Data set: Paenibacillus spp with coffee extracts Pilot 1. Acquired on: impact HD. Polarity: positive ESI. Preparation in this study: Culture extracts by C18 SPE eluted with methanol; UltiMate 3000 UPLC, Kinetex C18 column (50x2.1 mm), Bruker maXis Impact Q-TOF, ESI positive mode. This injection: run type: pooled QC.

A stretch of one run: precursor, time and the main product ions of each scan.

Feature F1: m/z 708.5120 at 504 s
**> 70 %** 551.3255, 607.3882, 663.4535
**30–70 %** 495.2635, 552.3282, 608.3949, 664.4576
**10–30 %** 496.2701, 609.3962, 705.9794, 706.2271, 706.4815, 706.7318
**≤ 10 %** 438.2845, 438.7809, 439.1954, 467.2987, 496.3265, 497.2691, 553.3231, 665.4611, 694.9850, 695.2267, 695.4820, 695.7199, 705.4753, 706.9919, 708.5029

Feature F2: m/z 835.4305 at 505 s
**> 70 %** 685.4375
**30–70 %** 686.4401
**10–30 %** 687.4426
**≤ 10 %** 172.9518, 173.0517, 175.0083, 176.0398, 176.9870, 688.4472

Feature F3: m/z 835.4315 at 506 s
**> 70 %** 685.4380
**30–70 %** 686.4425
**10–30 %** 687.4439
**≤ 10 %** 104.9560, 172.9527, 173.0528, 175.0085, 176.0400, 688.4454, 790.2859

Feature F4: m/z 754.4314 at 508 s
**> 70 %** 685.4388
**30–70 %** 686.4414
**10–30 %** 687.4457
**≤ 10 %** 88.0732, 612.4101, 688.4444, 695.2259, 703.4457, 709.4797, 709.7408, 709.9853, 710.2371, 717.2411, 735.7633

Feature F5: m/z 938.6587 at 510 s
**> 70 %** 938.6572
**10–30 %** 278.1774, 685.4363, 918.9750, 919.3065, 919.6459, 919.9760, 934.6539
**≤ 10 %** 254.9642, 268.9804, 467.3018, 525.3519, 554.3679, 612.4112, 670.4580, 686.4323, 884.3608, 892.3723, 898.1268, 898.3781, 898.6226, 898.8878, 899.6163, 899.9684, 914.3105, 919.3798, 920.3132, 934.9874

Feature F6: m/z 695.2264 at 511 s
**> 70 %** 695.2241
**10–30 %** 680.7155, 680.9640
**≤ 10 %** 186.1010, 186.9682, 268.9774, 389.2421, 409.2618, 409.7600, 438.2809, 438.7832, 454.9542, 467.3059, 496.3250, 496.8250, 524.8535, 525.3494, 525.8484, 554.3675, 612.4109, 670.4614, 680.4487, 681.2214, 691.4742, 691.7206, 691.9718, 692.2155, 692.4722

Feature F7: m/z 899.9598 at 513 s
**> 70 %** 899.9596
**≤ 10 %** 99.0429, 117.0580, 157.0915, 172.9534, 409.2595, 438.2814, 447.2885, 467.3043, 467.8134, 496.3313, 496.8302, 525.3495, 554.3705, 554.8669, 583.3909, 728.4827, 856.3256, 856.5848, 883.6059, 883.8597, 884.1147, 884.3647, 896.1155, 896.6208, 897.5813, 898.1193, 898.3775

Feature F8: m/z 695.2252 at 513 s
**> 70 %** 695.2224
**10–30 %** 680.4658, 680.7138, 680.9633
**≤ 10 %** 104.9556, 158.1266, 172.9524, 175.0075, 186.9696, 228.9615, 380.2368, 380.7318, 409.2581, 416.2650, 438.2791, 438.7801, 496.3323, 525.8525, 554.3618, 559.5167, 583.3978, 583.8914, 612.9052, 681.2192, 691.4796, 691.7202, 691.9677, 692.4638

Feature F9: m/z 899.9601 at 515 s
**> 70 %** 899.9599
**≤ 10 %** 389.2385, 409.2596, 438.2786, 447.2886, 467.2998, 496.3280, 525.3440, 525.8540, 554.3661, 583.3941, 641.4435, 641.9410, 670.4479, 699.4711, 883.6162, 883.8602, 884.1107, 884.3661, 884.6132, 884.8649, 896.3604, 896.6093, 897.0933, 897.3395, 897.5840, 898.1224, 898.3762

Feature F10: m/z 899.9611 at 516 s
**> 70 %** 899.9600
**≤ 10 %** 117.0565, 380.2412, 409.2620, 438.2794, 467.3012, 496.3259, 525.3517, 525.8524, 583.3936, 583.8987, 612.4199, 641.4314, 787.0408, 845.1005, 860.3386, 881.6013, 883.6095, 883.8597, 884.1091, 884.3675, 884.6172, 896.1128, 896.3655, 896.6027, 897.5836, 898.1305, 898.3713

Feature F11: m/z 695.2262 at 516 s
**> 70 %** 695.2260
**10–30 %** 680.7148, 680.9702
**≤ 10 %** 158.1292, 186.0992, 186.9720, 389.2437, 409.2664, 415.9267, 438.2883, 438.7733, 467.3096, 467.8035, 519.2585, 525.3463, 554.3676, 559.5139, 612.4120, 665.7090, 679.4667, 680.4665, 681.2141, 681.4645, 691.7167, 691.9758, 692.2303, 692.4679, 693.4664

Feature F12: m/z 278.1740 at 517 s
**> 70 %** 191.0615
**30–70 %** 91.0153, 105.0336, 117.0365, 155.0575, 205.0780, 218.0883, 233.1126
**10–30 %** 129.0385, 178.0537, 179.0614, 192.0665, 193.0768, 203.0613, 204.0709, 206.0824, 234.1146, 278.1725
**≤ 10 %** 103.0177, 104.9547, 115.0197, 118.0405, 153.0426, 156.0609, 216.0723, 217.0819, 219.0905, 231.0945

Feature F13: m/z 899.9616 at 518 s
**> 70 %** 899.9606
**≤ 10 %** 409.2609, 438.2836, 447.2858, 467.3075, 496.3235, 525.3547, 554.3672, 554.8712, 583.3854, 583.8972, 670.4559, 699.4805, 768.5305, 815.5672, 838.0718, 853.5864, 855.3452, 883.6191, 883.8621, 884.1064, 884.3658, 896.3651, 897.0804, 897.5867, 897.8370, 898.0945, 898.3757

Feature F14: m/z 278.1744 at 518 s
**> 70 %** 191.0602, 233.1118
**30–70 %** 91.0152, 105.0344, 117.0358, 155.0566, 178.0531, 179.0606, 204.0701, 205.0773, 218.0879
**10–30 %** 84.0418, 115.0205, 129.0378, 141.0389, 192.0675, 193.0746, 203.0626, 217.0825, 219.0937, 278.1733
**≤ 10 %** 103.0178, 106.0394, 128.0275, 153.0418, 156.0620, 206.0796, 234.1151

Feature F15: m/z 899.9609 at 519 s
**> 70 %** 899.9597
**≤ 10 %** 409.2566, 438.2806, 467.3029, 496.3252, 554.8667, 583.3934, 583.8962, 612.4120, 612.9149, 641.4352, 670.4599, 758.0217, 853.5746, 856.3349, 856.5874, 883.6212, 883.8706, 884.1149, 884.3629, 884.6180, 884.8685, 896.3563, 896.6183, 897.0994, 897.3408, 898.1137, 898.3807

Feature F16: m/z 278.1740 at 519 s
**> 70 %** 191.0615
**30–70 %** 91.0155, 105.0337, 117.0358, 155.0559, 179.0595, 203.0619, 205.0784, 218.0866, 233.1130, 278.1743
**10–30 %** 129.0376, 178.0511, 192.0685, 193.0750, 204.0718, 217.0779, 219.0908
**≤ 10 %** 84.0414, 115.0191, 118.0382, 128.0300, 141.0407, 153.0418, 206.0825, 207.0969, 231.0959, 234.1162

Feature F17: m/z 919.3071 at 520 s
**> 70 %** 919.3071
**30–70 %** 899.9601
**10–30 %** 899.6289, 900.2938, 900.6344
**≤ 10 %** 172.9539, 186.0987, 186.9705, 254.9650, 380.7344, 409.2534, 467.2964, 525.3445, 641.4312, 699.4832, 877.3508, 882.5994, 883.8649, 884.1225, 893.6332, 898.6312, 898.8735, 900.9669, 901.3018, 915.3052, 915.8581, 916.0993, 917.6078

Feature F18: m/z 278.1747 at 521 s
**> 70 %** 191.0618, 233.1118
**30–70 %** 91.0152, 105.0333, 117.0365, 155.0571, 178.0515, 179.0586, 205.0776, 218.0864, 278.1706
**10–30 %** 84.0406, 115.0206, 118.0384, 129.0381, 141.0406, 153.0403, 192.0670, 203.0623, 204.0675, 206.0811, 217.0787
**≤ 10 %** 103.0175, 180.0644, 190.0553, 193.0786, 231.0963, 234.1150

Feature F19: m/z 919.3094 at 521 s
**> 70 %** 919.3102
**10–30 %** 899.6284, 899.9614, 900.2936, 900.6315
**≤ 10 %** 172.9537, 186.9712, 254.9646, 467.3119, 496.3232, 554.8793, 583.3971, 612.4076, 612.9099, 699.4760, 790.2788, 853.5910, 874.3399, 874.5997, 883.6118, 883.8597, 884.0995, 884.3607, 884.6160, 898.6306, 900.9656, 911.6477, 915.8445

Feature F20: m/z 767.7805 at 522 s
**> 70 %** 685.4373, 767.7764
**30–70 %** 764.7696
**10–30 %** 102.0911, 686.4407, 764.5209, 765.0189, 765.2693, 765.5233
**≤ 10 %** 104.9565, 438.2806, 467.3016, 493.6548, 496.3201, 525.3533, 583.8823, 687.4470, 709.4856, 721.0063, 721.2492, 724.0056, 724.2372, 724.4932, 725.0008, 746.2680, 753.5134, 753.7698, 754.0272

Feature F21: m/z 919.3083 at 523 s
**> 70 %** 919.3099
**10–30 %** 899.6215, 899.9626, 900.2894
**≤ 10 %** 157.0947, 186.0973, 254.9666, 257.0820, 380.2361, 438.2852, 467.3041, 496.8246, 525.3439, 525.8502, 583.3909, 612.4080, 621.4269, 728.4980, 874.6017, 883.6105, 883.8658, 898.3828, 898.6219, 900.6295, 900.9622, 901.2871, 916.1079, 916.3619

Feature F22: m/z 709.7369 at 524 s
**> 70 %** 709.7339
**10–30 %** 706.2342, 706.4792
**≤ 10 %** 409.2574, 438.2845, 467.3031, 473.9702, 495.2597, 496.2655, 513.0086, 525.3431, 525.8452, 551.3276, 559.5159, 560.5176, 583.3884, 607.3869, 608.3936, 612.4113, 663.4525, 664.4615, 670.4545, 694.9694, 695.2274, 695.4799, 705.9831, 706.7342, 706.9818

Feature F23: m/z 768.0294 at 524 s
**> 70 %** 685.4368, 768.0302
**30–70 %** 686.4442
**10–30 %** 687.4411, 724.2464, 764.5189, 764.7704, 765.0179, 765.2717
**≤ 10 %** 102.0918, 467.3011, 473.9738, 496.3201, 583.3881, 699.9840, 709.4863, 709.7285, 721.0005, 723.9937, 724.5004, 746.0093, 753.0116, 753.2668, 753.5131, 753.7593, 765.4295, 765.5241, 765.7627

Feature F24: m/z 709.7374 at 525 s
**> 70 %** 709.7355
**10–30 %** 607.3885, 706.2323, 706.4821, 706.7328
**≤ 10 %** 409.2605, 438.2817, 447.2915, 467.3033, 495.2597, 525.3448, 525.8491, 551.3263, 554.3679, 559.5125, 583.3881, 608.3940, 663.4528, 664.4608, 694.9747, 695.2229, 695.4758, 695.7287, 695.9861, 705.9814, 706.9863, 707.2351, 707.4888

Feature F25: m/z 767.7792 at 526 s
**> 70 %** 767.7795
**30–70 %** 685.4407, 764.7725
**10–30 %** 686.4399, 764.5178, 765.0217
**≤ 10 %** 102.0914, 313.1843, 371.2301, 409.2565, 454.9655, 554.3649, 554.8679, 583.8947, 687.4435, 709.7355, 709.9783, 720.7338, 720.9985, 723.9969, 724.2429, 724.5000, 747.0137, 753.5259, 754.0172, 765.2745, 765.5220, 766.0158

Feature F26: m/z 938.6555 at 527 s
**> 70 %** 938.6556
**10–30 %** 918.9708, 919.3000, 919.6499
**≤ 10 %** 409.2600, 438.7756, 496.3354, 525.3500, 525.8508, 554.3810, 583.3908, 612.4103, 612.9187, 641.4368, 685.4383, 699.4755, 884.1046, 895.1264, 898.3663, 898.6188, 898.8809, 899.6179, 899.9475, 919.9785, 934.3104, 934.6533, 934.9941, 935.3221

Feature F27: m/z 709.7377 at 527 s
**> 70 %** 709.7383
**10–30 %** 706.2350, 706.4799
**≤ 10 %** 438.2806, 438.7802, 467.3035, 467.8038, 495.2674, 496.3229, 551.3286, 552.3290, 559.5125, 607.3912, 608.3927, 612.4135, 612.9209, 663.4536, 664.4565, 691.7188, 694.9738, 695.2252, 695.4724, 695.7289, 705.9776, 706.7366, 706.9841, 707.2272, 707.4872

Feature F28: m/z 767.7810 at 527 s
**> 70 %** 767.7802
**30–70 %** 685.4399
**10–30 %** 686.4390, 764.5178, 764.7718, 765.0183, 765.2703
**≤ 10 %** 102.0908, 104.9566, 186.0987, 467.3031, 554.8688, 641.4360, 687.4416, 699.9827, 709.4885, 709.9829, 721.0038, 724.2476, 724.4943, 724.7486, 725.0018, 746.2621, 746.5013, 753.2640, 754.0199, 765.5270, 765.7709

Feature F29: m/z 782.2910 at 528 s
**> 70 %** 782.2903
**30–70 %** 768.0266, 778.7949, 779.0381, 779.2861, 779.5385
**10–30 %** 742.5115, 743.0020, 764.5245, 764.7734, 767.5349, 767.7770, 768.2789, 768.5248, 768.7874, 778.5435, 779.1321, 779.7781, 779.9193, 780.0404
**≤ 10 %** 438.2792, 525.3482, 554.3682, 695.4695, 742.7521, 743.2665, 746.2564, 780.3118

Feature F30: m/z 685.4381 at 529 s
**> 70 %** 685.4381

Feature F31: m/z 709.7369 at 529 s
**> 70 %** 709.7359
**10–30 %** 706.2333, 706.4852, 706.7364
**≤ 10 %** 351.2132, 409.7609, 438.2835, 438.7850, 467.3029, 495.2607, 496.3233, 496.8285, 525.8549, 551.3248, 552.3369, 554.3702, 559.5212, 607.3881, 608.3948, 612.4070, 663.4545, 664.4532, 694.9717, 695.2311, 695.4785, 695.7270, 705.9794, 706.9842

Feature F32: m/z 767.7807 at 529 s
**> 70 %** 767.7773
**30–70 %** 685.4374, 764.7700
**10–30 %** 686.4379, 764.5219, 765.0238, 765.2739
**≤ 10 %** 102.0915, 409.2613, 415.9253, 438.2824, 454.9649, 467.3052, 473.9723, 493.3255, 496.3237, 525.3535, 583.8967, 670.4604, 687.4475, 709.4880, 724.0001, 724.2521, 724.4998, 753.7689, 765.5317, 765.7774, 766.0209

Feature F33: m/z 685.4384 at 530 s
**> 70 %** 685.4379
**≤ 10 %** 519.2616

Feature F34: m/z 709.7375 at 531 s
**> 70 %** 709.7379
**10–30 %** 706.2310, 706.4840
**≤ 10 %** 380.2468, 409.2606, 435.2863, 438.7852, 467.3000, 495.2663, 496.3230, 551.3334, 554.3661, 559.5171, 583.3906, 607.3938, 612.4176, 641.4429, 641.9360, 663.4546, 664.4595, 694.9689, 695.2287, 695.4767, 695.7319, 705.9798, 706.7302, 706.9926, 707.2438

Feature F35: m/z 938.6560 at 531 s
**> 70 %** 938.6585
**10–30 %** 918.9799, 919.3026, 919.6392, 919.9841
**≤ 10 %** 99.0431, 117.0560, 409.2650, 438.2892, 467.3018, 467.8126, 496.3209, 525.3476, 554.3721, 554.8747, 583.8925, 612.4111, 670.9612, 685.4419, 699.9977, 816.0601, 898.1327, 898.3669, 899.1350, 900.8317, 934.6563, 934.9849, 935.3213

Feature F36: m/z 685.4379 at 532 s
**> 70 %** 685.4376
**≤ 10 %** 519.2626

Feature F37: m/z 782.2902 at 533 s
**> 70 %** 779.2841, 782.2892
**30–70 %** 768.0295, 778.7869, 779.0361, 779.5330
**10–30 %** 764.7725, 767.5327, 767.7786, 768.2874, 768.5280, 778.5312, 779.7838, 780.0311
**≤ 10 %** 116.1115, 438.2800, 641.4309, 709.7350, 720.7485, 724.4955, 738.7596, 743.0084, 746.2668, 758.0219, 765.0320, 765.2762, 778.9375, 780.2866

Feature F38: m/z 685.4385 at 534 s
**> 70 %** 685.4378

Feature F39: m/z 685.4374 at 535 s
**> 70 %** 685.4370
**≤ 10 %** 519.2617

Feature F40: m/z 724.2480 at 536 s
**> 70 %** 685.4374
**30–70 %** 686.4411
**10–30 %** 724.2469
**≤ 10 %** 687.4448, 706.2322, 709.4844, 709.7380, 709.9852, 710.2445, 720.4907, 720.7417, 720.9923, 721.2424, 721.4949

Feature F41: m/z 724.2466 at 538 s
**> 70 %** 685.4361
**30–70 %** 686.4387
**10–30 %** 724.2469
**≤ 10 %** 687.4437, 703.4460, 705.9798, 706.2331, 706.4833, 709.4820, 709.7354, 709.9854, 710.2317, 720.4943, 720.7408, 720.9956, 721.2416, 721.4857

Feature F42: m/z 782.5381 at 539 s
**> 70 %** 782.5390
**30–70 %** 767.5270, 767.7820, 768.0292, 768.2800, 778.7861, 779.0323, 779.2808, 779.5295, 779.7770
**10–30 %** 738.5044, 742.7562, 743.0039, 746.5033, 764.7718, 765.0212, 768.5240, 780.0250
**≤ 10 %** 186.9674, 641.9363, 723.9918, 738.7644, 739.0074, 743.2520, 746.2619, 764.5173, 779.9202, 780.1232

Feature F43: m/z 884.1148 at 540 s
**> 70 %** 884.1159
**10–30 %** 473.9748, 670.4661, 768.0279, 881.6028, 882.1093, 882.5746
**≤ 10 %** 99.0428, 175.1079, 493.3209, 512.6713, 513.0041, 532.0147, 552.0260, 571.0409, 685.4293, 699.4718, 699.9757, 728.5028, 757.2598, 782.2889, 797.0576, 844.5765, 845.0846, 845.3238, 846.3575, 880.6155, 881.0873

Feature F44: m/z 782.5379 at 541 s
**> 70 %** 782.5405
**30–70 %** 767.7754, 768.0317, 768.2773, 779.0322, 779.2817, 779.5308
**10–30 %** 738.5064, 738.7529, 739.0107, 743.0054, 764.7667, 765.0141, 767.5273, 768.5262, 778.7904, 779.7808, 780.0294
**≤ 10 %** 709.4920, 709.9847, 724.4977, 746.5153, 761.0293, 764.5130, 765.2759, 778.9271, 779.1379, 780.2974

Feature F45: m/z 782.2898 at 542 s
**> 70 %** 782.2889
**30–70 %** 767.7800, 768.0330, 768.2751, 778.7905, 779.0336, 779.2850, 779.5317
**10–30 %** 724.2421, 724.4888, 735.2518, 738.7540, 739.0052, 739.2604, 742.7539, 767.5270, 768.5311, 778.5343, 779.7819, 780.0366
**≤ 10 %** 738.5010, 742.4933, 742.9959, 757.5200, 778.9348, 779.9189, 780.1273, 780.2804

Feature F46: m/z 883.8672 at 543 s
**> 70 %** 883.8656
**10–30 %** 467.3046, 641.9354, 728.5019, 837.5792, 845.0705, 845.3260, 869.6038, 880.6123, 880.9512, 881.0956, 881.3583, 881.6042, 882.3448
**≤ 10 %** 254.9641, 493.3287, 670.4544, 670.9594, 709.9868, 767.7874, 793.3051, 796.7985, 797.5345, 841.0684, 841.5772, 847.0762, 869.3735, 882.1116

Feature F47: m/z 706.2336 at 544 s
**> 70 %** 706.2319
**10–30 %** 186.9708, 438.2790, 467.3041, 495.2661, 525.3488, 551.3276, 607.3929, 663.4484
**≤ 10 %** 104.9568, 228.9625, 409.2696, 409.7624, 447.2869, 454.9612, 493.3164, 493.6569, 525.8487, 554.3709, 583.3958, 608.3966, 612.4134, 641.4415, 664.4556, 694.9739, 695.2336, 699.4764, 704.4712

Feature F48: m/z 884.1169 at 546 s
**> 70 %** 884.1146
**10–30 %** 217.0485, 254.9662, 473.9728, 474.3106, 493.9921, 583.8905, 590.0628, 670.4638, 767.7858, 768.2694, 782.2777, 786.5427, 837.8163, 838.0739, 838.3205, 841.5715, 845.0814, 845.3246, 863.8568, 880.6104, 880.8617, 881.1191, 881.6036, 881.8475, 882.0873, 882.3599, 882.5890

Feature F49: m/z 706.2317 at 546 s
**> 70 %** 706.2304
**10–30 %** 186.9701, 583.3876, 607.3913, 663.4535, 694.9772, 703.8663
**≤ 10 %** 172.9530, 268.9819, 371.2279, 409.2617, 435.2764, 438.2778, 473.9733, 495.2598, 496.8206, 525.3457, 551.3248, 552.3315, 554.8746, 583.8992, 612.9114, 641.4263, 695.2359, 702.9808, 704.0820, 704.2687, 704.4753

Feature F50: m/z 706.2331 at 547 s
**> 70 %** 706.2362
**10–30 %** 186.9694, 268.9831, 322.1896, 380.2372, 409.2599, 438.2814, 438.7807, 467.3077, 467.8078, 474.3141, 525.3438, 525.8458, 551.3276, 607.3928, 612.9166, 641.4402, 663.4540, 670.4647, 694.9761, 695.2256, 704.0672
**≤ 10 %** 175.1094, 377.2422, 389.2449, 415.9299, 496.3241, 554.3646

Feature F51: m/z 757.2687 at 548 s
**> 70 %** 754.0134, 757.2699
**30–70 %** 686.4485, 709.4875, 709.7348, 709.9872, 738.7565, 753.5148, 753.7696, 754.2634, 754.5154
**10–30 %** 186.9713, 685.4371, 687.4451, 695.2302, 695.4746, 710.2375, 710.4882, 720.9882, 723.9880, 724.2488, 725.0071, 735.2554, 735.5038, 739.0126, 742.7497, 743.0182, 743.2591
